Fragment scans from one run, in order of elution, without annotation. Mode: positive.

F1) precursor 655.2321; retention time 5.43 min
<peaks>
523.195|5
524.201|3
525.213|2
534.226|2
539.230|6
540.235|5
551.227|3
553.207|7
554.210|3
568.230|11
569.233|5
595.218|2
596.223|2
655.241|100
</peaks>

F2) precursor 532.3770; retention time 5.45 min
<peaks>
63.923|15
157.104|17
191.103|17
233.203|16
271.156|17
277.216|31
403.232|24
404.239|23
453.745|16
486.182|18
515.357|100
516.363|53
529.265|16
532.383|93
</peaks>

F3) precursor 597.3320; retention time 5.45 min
<peaks>
251.078|7
265.244|6
277.110|6
353.256|6
411.991|6
437.210|6
521.237|6
540.253|7
553.244|7
553.321|8
554.199|7
577.689|6
595.247|7
597.337|100
</peaks>

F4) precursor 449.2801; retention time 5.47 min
<peaks>
105.074|4
111.044|4
177.962|4
311.111|4
379.248|3
381.196|5
386.686|4
390.169|3
391.684|4
392.846|3
419.191|3
421.264|4
447.338|3
449.287|100
</peaks>

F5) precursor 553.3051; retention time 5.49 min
<peaks>
123.120|13
239.232|9
253.011|11
263.093|9
313.278|21
330.067|11
395.236|12
457.075|9
458.220|13
468.160|11
468.345|11
479.352|11
482.175|9
553.313|100
</peaks>

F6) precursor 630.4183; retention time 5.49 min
<peaks>
250.178|71
272.163|56
273.165|22
290.174|33
303.204|38
364.272|22
385.246|71
403.258|49
414.270|17
498.330|33
517.345|17
627.237|26
627.392|35
630.428|100
</peaks>

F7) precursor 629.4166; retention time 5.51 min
<peaks>
250.180|12
272.161|13
290.170|6
303.208|7
385.247|11
403.259|9
404.261|6
498.330|13
516.345|7
625.387|8
626.394|27
627.250|22
627.398|10
629.425|100
</peaks>

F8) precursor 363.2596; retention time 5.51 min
<peaks>
113.062|6
170.105|5
175.051|5
206.893|6
222.185|5
222.212|6
250.114|5
250.180|35
251.187|6
307.073|5
312.098|6
343.694|6
361.235|100
363.264|33
</peaks>

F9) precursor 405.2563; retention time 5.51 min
<peaks>
98.978|4
111.037|3
155.070|3
232.027|3
241.741|2
282.178|3
290.176|3
293.135|4
312.192|3
351.765|3
356.130|3
360.186|3
402.230|3
405.261|100
</peaks>

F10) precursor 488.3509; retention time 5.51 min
<peaks>
98.984|19
147.084|18
221.140|19
230.112|17
236.154|25
297.133|20
313.273|51
314.277|58
359.205|87
360.217|24
443.206|16
471.333|100
472.334|24
488.354|56
</peaks>

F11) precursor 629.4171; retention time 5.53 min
<peaks>
250.182|11
251.179|5
272.163|11
363.264|5
385.243|11
403.255|10
498.330|14
499.332|5
549.205|5
625.389|9
626.393|28
627.246|22
627.397|11
629.424|100
</peaks>

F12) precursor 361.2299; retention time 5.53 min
<peaks>
126.018|5
135.052|4
144.002|4
156.072|4
244.248|4
245.110|4
249.158|4
250.179|9
263.113|4
283.081|4
294.289|3
323.207|4
337.177|4
361.233|100
</peaks>

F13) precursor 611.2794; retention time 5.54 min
<peaks>
250.178|31
363.264|21
364.266|11
465.225|11
466.235|15
479.244|8
494.262|14
538.253|21
539.259|18
551.262|10
565.280|9
567.292|19
568.294|12
611.284|100
</peaks>

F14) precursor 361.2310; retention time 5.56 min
<peaks>
203.076|6
214.099|5
247.171|5
248.173|5
249.108|9
250.180|9
267.104|6
280.119|7
280.195|5
286.308|5
301.139|5
311.068|5
314.161|5
361.235|100
</peaks>

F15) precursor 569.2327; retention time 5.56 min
<peaks>
293.018|8
299.125|9
313.287|11
421.047|8
496.247|13
525.217|16
526.218|13
527.224|19
540.235|13
551.224|14
554.208|12
555.216|14
567.341|11
569.240|100
</peaks>

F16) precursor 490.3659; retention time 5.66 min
<peaks>
118.078|32
226.950|34
335.075|33
365.144|100
383.156|39
401.162|70
403.168|33
418.979|32
419.177|63
419.888|39
424.186|58
442.189|45
443.199|53
487.183|33
</peaks>

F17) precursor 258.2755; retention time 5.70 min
<peaks>
121.101|7
122.104|8
166.943|9
187.059|7
189.167|13
205.105|7
207.177|7
213.142|7
216.090|7
219.105|7
228.079|8
228.121|8
238.267|7
258.279|100
</peaks>

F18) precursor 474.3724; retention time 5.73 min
<peaks>
144.105|3
224.922|3
236.112|3
236.149|25
237.151|11
278.217|4
359.203|4
376.779|3
412.107|3
422.207|3
451.140|9
456.371|9
457.367|5
474.379|100
</peaks>

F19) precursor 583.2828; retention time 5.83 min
<peaks>
184.074|4
190.081|4
392.759|5
488.215|6
492.252|8
493.251|5
495.230|8
515.317|7
539.264|7
563.678|4
565.287|5
581.257|6
581.366|100
583.289|76
</peaks>

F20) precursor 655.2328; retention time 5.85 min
<peaks>
164.061|5
184.074|8
226.945|5
348.150|5
459.059|5
524.234|6
539.224|7
553.214|10
554.676|6
580.203|5
585.274|6
653.203|5
653.231|6
655.238|100
</peaks>

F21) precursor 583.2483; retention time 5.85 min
<peaks>
184.082|6
311.925|6
433.245|7
437.235|6
438.193|8
465.222|6
493.251|7
503.247|16
504.250|8
539.266|31
540.265|7
566.289|7
581.364|100
583.256|56
</peaks>

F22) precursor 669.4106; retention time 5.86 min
<peaks>
149.140|10
171.121|10
211.079|10
226.953|9
341.131|9
348.172|10
535.211|13
549.253|10
552.406|10
590.684|10
639.389|10
655.277|11
660.524|11
669.416|100
</peaks>

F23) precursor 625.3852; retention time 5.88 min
<peaks>
111.042|7
173.145|6
215.009|6
354.213|6
357.160|6
419.117|6
426.244|6
476.255|6
490.853|6
494.236|6
537.849|7
593.875|8
623.275|12
625.391|100
</peaks>

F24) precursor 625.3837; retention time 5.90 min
<peaks>
195.140|10
270.098|10
333.209|10
339.153|11
474.125|10
490.910|10
510.169|10
510.227|10
538.255|13
560.569|10
573.853|11
613.348|11
623.254|30
625.388|100
</peaks>

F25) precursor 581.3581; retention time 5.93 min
<peaks>
127.151|6
135.047|5
136.060|6
189.136|6
243.125|6
288.970|6
311.103|6
422.277|5
451.199|6
482.708|6
507.283|6
539.277|7
549.780|6
581.363|100
</peaks>

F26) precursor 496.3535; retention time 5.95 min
<peaks>
135.081|19
205.122|15
226.950|15
276.080|15
281.012|15
321.166|25
374.199|15
393.294|57
409.292|100
410.294|18
480.747|16
493.313|78
494.314|49
494.553|14
</peaks>

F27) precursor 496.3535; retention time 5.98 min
<peaks>
109.102|16
226.948|12
313.277|20
351.131|12
393.299|15
409.291|100
410.292|35
411.296|15
423.853|13
434.016|13
437.315|14
475.283|15
493.309|33
494.319|37
</peaks>

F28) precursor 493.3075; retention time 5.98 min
<peaks>
145.049|18
239.236|42
257.241|16
313.272|66
331.283|30
332.284|26
365.150|19
368.151|17
369.128|18
393.300|27
409.291|100
485.695|18
491.337|18
493.310|90
</peaks>

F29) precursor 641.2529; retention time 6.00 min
<peaks>
491.208|100
492.206|48
494.250|27
501.227|33
523.230|28
536.244|58
537.243|64
554.256|97
555.254|75
556.254|37
581.238|27
595.265|33
618.747|27
639.409|64
</peaks>

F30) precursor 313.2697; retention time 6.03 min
<peaks>
91.085|49
97.102|54
128.982|54
164.117|74
245.241|51
249.928|56
260.106|55
266.148|56
267.145|59
269.233|59
275.149|60
277.083|55
282.148|52
309.029|100
</peaks>

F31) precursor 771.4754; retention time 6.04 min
<peaks>
161.975|8
180.969|10
225.009|7
280.096|8
376.193|9
448.466|9
521.791|8
535.992|10
537.799|8
670.443|8
681.188|7
761.915|11
767.820|8
771.485|100
</peaks>

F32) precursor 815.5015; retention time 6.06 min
<peaks>
122.055|6
158.108|6
262.148|6
262.200|7
341.223|8
355.271|8
498.234|7
527.250|6
544.799|7
554.273|6
642.810|6
719.741|6
801.357|7
815.509|100
</peaks>

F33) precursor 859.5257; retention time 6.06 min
<peaks>
235.089|7
259.061|8
319.090|8
332.835|8
410.271|8
456.785|9
463.217|8
486.550|11
515.310|8
560.654|9
763.145|8
763.937|9
786.414|8
859.537|100
</peaks>

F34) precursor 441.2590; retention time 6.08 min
<peaks>
140.145|3
177.109|5
225.103|4
226.953|4
232.133|4
288.918|4
308.899|5
371.158|5
400.124|3
411.223|5
438.763|6
439.159|4
439.745|7
441.264|100
</peaks>

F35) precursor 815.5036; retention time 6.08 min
<peaks>
216.927|6
237.165|5
290.980|6
292.115|6
353.267|5
429.125|6
516.115|6
552.233|5
555.403|5
670.756|6
686.547|6
711.708|5
753.397|5
815.514|100
</peaks>

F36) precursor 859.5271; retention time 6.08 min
<peaks>
161.107|9
184.991|7
199.114|8
247.136|9
400.244|7
530.385|9
626.104|8
707.281|9
714.721|7
769.458|7
776.873|7
797.233|8
855.586|7
859.535|100
</peaks>

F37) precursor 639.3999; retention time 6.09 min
<peaks>
217.188|8
267.205|8
301.180|9
335.746|8
422.252|8
492.242|8
503.204|8
508.265|8
522.741|8
536.245|8
553.313|8
623.246|13
636.435|8
639.404|100
</peaks>

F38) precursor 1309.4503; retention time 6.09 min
<peaks>
319.218|4
479.483|4
655.240|100
656.242|37
657.243|10
1309.469|6
</peaks>

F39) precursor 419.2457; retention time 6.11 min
<peaks>
121.064|5
127.151|5
220.060|5
231.067|5
245.116|6
329.865|5
342.198|5
347.004|5
349.656|5
350.874|5
380.140|5
404.256|5
416.237|6
419.250|100
</peaks>

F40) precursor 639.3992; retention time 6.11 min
<peaks>
165.056|6
187.070|7
215.097|6
363.085|6
391.193|7
453.275|6
468.337|8
535.310|8
540.239|7
569.349|8
571.235|6
587.231|7
610.248|6
639.408|100
</peaks>

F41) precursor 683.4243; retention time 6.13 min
<peaks>
133.064|65
175.128|66
275.208|63
276.217|81
373.277|69
482.810|68
493.785|76
496.690|74
503.959|71
549.217|68
577.239|100
598.247|85
617.990|72
663.167|66
</peaks>

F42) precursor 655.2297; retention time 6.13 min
<peaks>
324.162|12
507.196|18
509.225|26
517.178|14
518.188|22
519.199|24
538.210|14
552.239|12
566.217|25
567.214|18
568.232|42
569.238|33
653.227|40
655.238|100
</peaks>

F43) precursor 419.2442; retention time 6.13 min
<peaks>
146.092|57
205.194|60
234.065|54
243.117|100
261.112|57
273.090|55
297.064|57
334.260|69
353.155|77
372.163|63
415.744|70
416.255|66
416.736|93
417.232|69
</peaks>

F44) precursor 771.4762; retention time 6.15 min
<peaks>
121.029|1
158.971|1
174.031|1
183.166|1
294.935|1
303.128|1
622.590|1
670.134|1
750.520|1
767.551|1
768.537|1
768.880|1
769.208|2
771.486|100
</peaks>

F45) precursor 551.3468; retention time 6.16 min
<peaks>
171.059|7
243.127|8
287.157|10
310.283|8
376.147|9
418.849|7
425.214|11
453.250|8
482.320|7
496.934|7
545.125|7
546.283|7
548.303|8
551.354|100
</peaks>

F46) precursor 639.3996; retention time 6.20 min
<peaks>
164.061|1
365.105|1
391.199|1
520.560|1
536.245|1
553.299|1
553.782|1
554.129|1
554.297|1
560.174|1
564.232|2
635.448|1
637.363|2
639.407|100
</peaks>

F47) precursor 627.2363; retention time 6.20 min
<peaks>
452.227|10
481.181|13
495.206|6
496.202|8
504.254|8
509.208|10
550.210|7
554.218|12
568.232|35
569.236|26
570.241|7
583.242|11
625.266|17
627.243|100
</peaks>

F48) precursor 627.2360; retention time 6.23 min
<peaks>
453.193|6
469.211|5
481.185|9
495.208|6
496.200|6
524.221|7
551.226|5
568.231|35
569.230|13
570.234|5
583.267|6
610.219|6
625.272|6
627.245|100
</peaks>

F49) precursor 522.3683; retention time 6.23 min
<peaks>
129.989|7
319.164|9
343.037|8
362.983|8
382.852|8
404.952|7
408.890|7
419.310|14
420.185|8
435.308|34
436.311|12
459.238|8
498.234|8
522.372|100
</peaks>

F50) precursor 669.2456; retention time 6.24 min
<peaks>
487.201|8
518.199|7
551.221|7
553.243|28
554.251|18
565.205|10
567.220|23
579.227|7
580.226|13
581.231|8
582.244|44
583.250|14
667.235|43
669.251|100
</peaks>

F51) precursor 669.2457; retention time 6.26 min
<peaks>
533.218|9
539.230|7
553.244|23
554.250|13
565.207|6
565.245|6
567.224|24
568.224|6
580.230|5
582.247|37
583.249|20
666.227|6
667.239|20
669.253|100
</peaks>

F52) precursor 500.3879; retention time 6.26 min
<peaks>
124.120|3
134.092|3
144.102|5
158.972|3
236.149|46
237.151|6
300.121|3
426.159|3
426.192|4
431.950|3
482.399|8
484.376|4
498.102|3
500.394|100
</peaks>

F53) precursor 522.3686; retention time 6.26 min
<peaks>
151.040|8
161.095|7
237.077|8
252.016|9
296.105|9
323.052|10
369.243|7
377.216|7
392.192|9
435.306|31
436.315|15
485.796|8
519.340|7
522.375|100
</peaks>

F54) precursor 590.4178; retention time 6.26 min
<peaks>
91.058|48
147.082|48
173.035|59
184.074|42
200.101|43
229.750|53
239.153|44
341.246|50
409.180|55
500.214|46
509.264|55
522.373|43
573.405|100
588.303|46
</peaks>

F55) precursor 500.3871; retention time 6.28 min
<peaks>
93.073|8
107.083|8
144.104|14
163.114|8
220.938|10
236.149|100
237.149|13
259.074|8
294.938|8
336.808|9
340.293|14
389.003|8
482.382|9
482.534|8
</peaks>

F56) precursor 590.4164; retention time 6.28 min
<peaks>
76.920|20
133.094|28
177.106|19
189.166|20
247.208|33
248.214|23
291.233|22
331.176|21
407.271|24
410.736|18
447.277|18
545.818|24
573.402|100
574.403|48
</peaks>

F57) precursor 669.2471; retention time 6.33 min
<peaks>
523.237|1
533.218|1
537.246|1
539.229|2
553.242|7
554.246|4
555.252|1
565.243|2
567.223|9
568.229|3
582.247|12
583.249|5
667.240|2
669.257|100
</peaks>

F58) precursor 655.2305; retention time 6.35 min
<peaks>
263.129|3
266.169|3
510.216|3
517.789|3
523.197|3
524.200|5
525.211|5
526.209|4
550.247|3
553.208|4
568.230|19
569.232|11
653.241|8
655.237|100
</peaks>

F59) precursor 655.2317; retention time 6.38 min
<peaks>
482.358|4
510.226|3
523.190|4
523.222|5
524.211|4
524.241|5
533.217|5
534.230|5
568.229|22
569.234|14
581.231|3
653.245|5
653.388|5
655.241|100
</peaks>

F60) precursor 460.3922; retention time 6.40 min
<peaks>
235.129|75
242.042|100
247.212|83
249.078|93
250.146|85
259.123|75
290.109|85
315.184|87
332.125|88
364.977|83
378.202|97
418.780|78
419.177|77
422.441|77
</peaks>

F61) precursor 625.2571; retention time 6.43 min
<peaks>
236.155|4
265.079|4
313.269|5
388.849|4
429.237|5
451.233|5
519.240|5
549.268|7
550.251|5
551.227|9
566.253|20
567.255|12
607.836|4
625.266|100
</peaks>

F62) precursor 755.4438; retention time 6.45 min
<peaks>
105.074|7
179.124|7
220.929|7
243.943|6
273.126|8
288.923|7
417.185|8
477.842|6
495.183|8
566.399|7
710.885|7
724.769|8
752.021|7
755.452|100
</peaks>

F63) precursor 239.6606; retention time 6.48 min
<peaks>
115.083|33
123.117|33
132.083|32
139.043|38
148.047|32
151.089|36
154.118|39
198.006|34
204.120|77
211.988|32
218.136|90
225.146|100
226.124|31
226.151|34
</peaks>

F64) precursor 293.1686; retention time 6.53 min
<peaks>
160.131|12
226.177|5
251.115|5
252.107|5
261.121|4
266.075|6
273.210|6
280.922|5
285.339|5
286.106|5
291.163|9
291.192|4
291.228|14
293.172|100
</peaks>

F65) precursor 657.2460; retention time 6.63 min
<peaks>
483.369|12
484.373|11
520.198|7
521.219|8
553.251|13
570.241|13
571.242|7
579.219|9
639.250|7
653.421|17
654.432|15
655.243|22
655.426|7
657.253|100
</peaks>

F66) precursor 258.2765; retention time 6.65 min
<peaks>
111.117|8
133.052|7
159.138|7
174.128|7
178.985|7
198.163|9
206.933|8
207.173|11
219.103|11
225.986|8
233.071|7
236.085|8
239.042|9
258.278|100
</peaks>

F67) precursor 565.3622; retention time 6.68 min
<peaks>
235.095|77
239.174|77
244.058|75
333.082|89
335.013|84
403.004|80
445.840|87
466.289|89
507.140|89
533.138|91
534.210|86
544.353|83
551.359|75
563.361|100
</peaks>

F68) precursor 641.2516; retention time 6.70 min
<peaks>
72.045|10
226.954|16
288.978|10
490.236|10
519.250|12
536.238|16
537.227|9
554.253|13
563.227|26
624.260|17
638.232|21
639.244|65
639.410|100
641.260|96
</peaks>

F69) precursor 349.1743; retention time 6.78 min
<peaks>
148.980|9
164.183|9
235.148|8
238.121|9
248.913|9
261.142|15
301.178|22
301.229|8
324.136|11
331.186|10
340.103|9
347.219|11
347.252|14
349.178|100
</peaks>

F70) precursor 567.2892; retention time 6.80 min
<peaks>
158.962|3
387.191|3
393.284|3
407.230|3
421.230|5
422.238|4
430.879|3
465.237|3
494.272|3
495.268|4
508.270|4
564.208|4
565.369|44
567.297|100
</peaks>

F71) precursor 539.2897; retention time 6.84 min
<peaks>
299.973|66
301.177|73
316.093|70
322.815|76
330.689|71
331.939|89
332.374|69
434.256|97
477.239|74
480.464|73
505.098|69
507.271|73
508.278|100
521.286|71
</peaks>

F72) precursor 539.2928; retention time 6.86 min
<peaks>
196.162|47
209.112|53
236.214|43
379.171|51
384.677|44
434.247|96
480.501|47
496.744|51
498.494|75
507.275|57
508.289|61
509.460|47
536.808|44
537.351|100
</peaks>

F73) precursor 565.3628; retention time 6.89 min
<peaks>
185.115|11
206.153|11
215.088|12
229.198|10
275.202|12
331.175|11
362.790|12
421.248|11
435.294|12
470.044|11
479.250|12
496.274|11
540.267|11
565.368|100
</peaks>

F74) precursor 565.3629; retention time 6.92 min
<peaks>
226.950|15
272.948|10
305.207|10
438.901|9
476.251|11
479.400|8
480.240|13
494.269|9
495.329|9
510.516|9
541.081|8
562.394|13
563.417|12
565.370|100
</peaks>

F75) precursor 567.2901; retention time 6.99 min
<peaks>
200.061|7
226.971|8
261.154|8
307.275|8
308.197|7
421.237|10
478.339|9
479.243|10
494.260|13
495.283|8
502.655|8
559.208|8
565.372|53
567.297|100
</peaks>

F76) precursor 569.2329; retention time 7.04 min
<peaks>
288.918|9
362.925|8
449.242|6
499.670|6
510.222|6
519.203|7
537.221|12
539.781|6
542.280|6
545.938|6
565.359|6
566.367|9
567.294|94
569.237|100
</peaks>

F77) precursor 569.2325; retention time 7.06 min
<peaks>
158.965|9
226.954|14
288.928|10
289.147|9
321.170|9
458.877|9
479.241|15
481.259|9
510.234|19
519.190|9
537.224|9
566.111|11
566.379|17
567.296|100
</peaks>

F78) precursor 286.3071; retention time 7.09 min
<peaks>
71.059|3
121.103|3
187.086|3
244.058|2
245.201|3
250.942|2
259.103|3
260.104|18
265.186|3
268.298|4
270.105|3
284.291|6
284.331|9
286.311|100
</peaks>

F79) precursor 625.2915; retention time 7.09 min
<peaks>
421.245|41
422.244|29
465.227|47
466.229|40
479.248|49
508.278|34
537.254|34
551.270|28
552.277|100
553.274|45
579.291|42
582.313|54
623.251|35
623.408|30
</peaks>

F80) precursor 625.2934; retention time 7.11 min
<peaks>
226.955|28
421.233|42
465.224|39
465.258|34
466.232|53
478.230|40
508.279|48
552.274|100
553.277|35
566.247|35
567.249|32
581.309|80
582.314|35
623.412|47
</peaks>

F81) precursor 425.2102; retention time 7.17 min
<peaks>
156.150|8
158.055|10
204.051|23
214.921|11
259.109|9
288.920|18
357.818|8
377.015|9
392.202|10
397.311|9
408.697|8
422.207|9
422.747|9
425.215|100
</peaks>

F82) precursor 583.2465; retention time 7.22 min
<peaks>
240.882|5
276.057|5
313.266|5
478.209|5
481.217|6
481.322|5
539.231|8
540.224|8
541.236|5
553.679|5
568.230|13
569.241|7
581.239|11
583.254|100
</peaks>

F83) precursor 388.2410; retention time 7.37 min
<peaks>
123.113|5
132.988|4
197.941|4
213.113|4
243.098|5
258.219|5
276.119|11
287.005|5
287.059|5
309.207|4
332.117|5
333.765|5
385.206|4
388.246|100
</peaks>

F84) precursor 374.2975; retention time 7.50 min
<peaks>
180.993|4
215.148|6
238.913|4
273.188|4
277.126|5
313.115|4
314.733|4
314.969|4
318.841|5
348.158|5
355.189|4
371.164|18
372.167|8
374.303|100
</peaks>

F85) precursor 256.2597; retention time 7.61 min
<peaks>
102.097|3
111.115|2
120.004|3
121.099|2
130.123|3
160.091|3
165.161|2
174.157|3
208.172|2
213.905|2
214.924|3
220.104|3
253.851|2
256.263|100
</peaks>

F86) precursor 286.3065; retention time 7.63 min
<peaks>
168.957|33
173.072|42
207.062|35
217.118|33
220.934|100
226.881|33
234.952|42
235.199|34
245.936|40
269.011|35
271.153|38
278.831|35
284.194|39
284.321|59
</peaks>

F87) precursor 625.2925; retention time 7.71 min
<peaks>
226.953|38
290.892|19
424.897|28
465.223|42
479.241|55
480.248|26
538.256|25
552.271|100
553.274|30
565.280|89
566.281|49
606.270|19
623.259|31
623.431|23
</peaks>

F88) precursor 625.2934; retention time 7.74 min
<peaks>
424.892|6
465.226|6
479.248|9
491.254|5
551.260|6
565.283|20
566.287|13
567.295|5
580.260|5
622.036|5
623.286|7
623.372|6
623.417|6
625.302|100
</peaks>

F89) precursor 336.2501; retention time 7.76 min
<peaks>
150.097|5
189.130|6
224.130|19
228.109|6
253.116|5
268.270|11
273.130|10
295.119|5
301.301|5
304.102|7
317.280|6
320.190|5
334.722|5
336.254|100
</peaks>

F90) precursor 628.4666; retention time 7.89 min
<peaks>
200.162|28
221.112|29
226.950|100
288.925|57
313.274|50
353.267|34
356.911|67
360.013|31
390.249|28
424.895|72
467.373|34
611.410|35
625.263|68
626.952|27
</peaks>

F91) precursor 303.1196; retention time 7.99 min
<peaks>
188.108|11
208.103|10
215.091|11
216.110|13
229.087|18
237.085|12
237.125|10
251.118|100
252.120|19
255.989|10
273.116|10
289.129|31
301.126|14
301.154|15
</peaks>

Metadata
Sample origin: Cyanobacteria
MS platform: maXis
Preparation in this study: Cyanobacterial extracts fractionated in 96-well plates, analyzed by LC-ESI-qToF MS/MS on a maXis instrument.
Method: LC-ESI-qToF MS/MS, maXis
Project: Cyanobacteria
Accession: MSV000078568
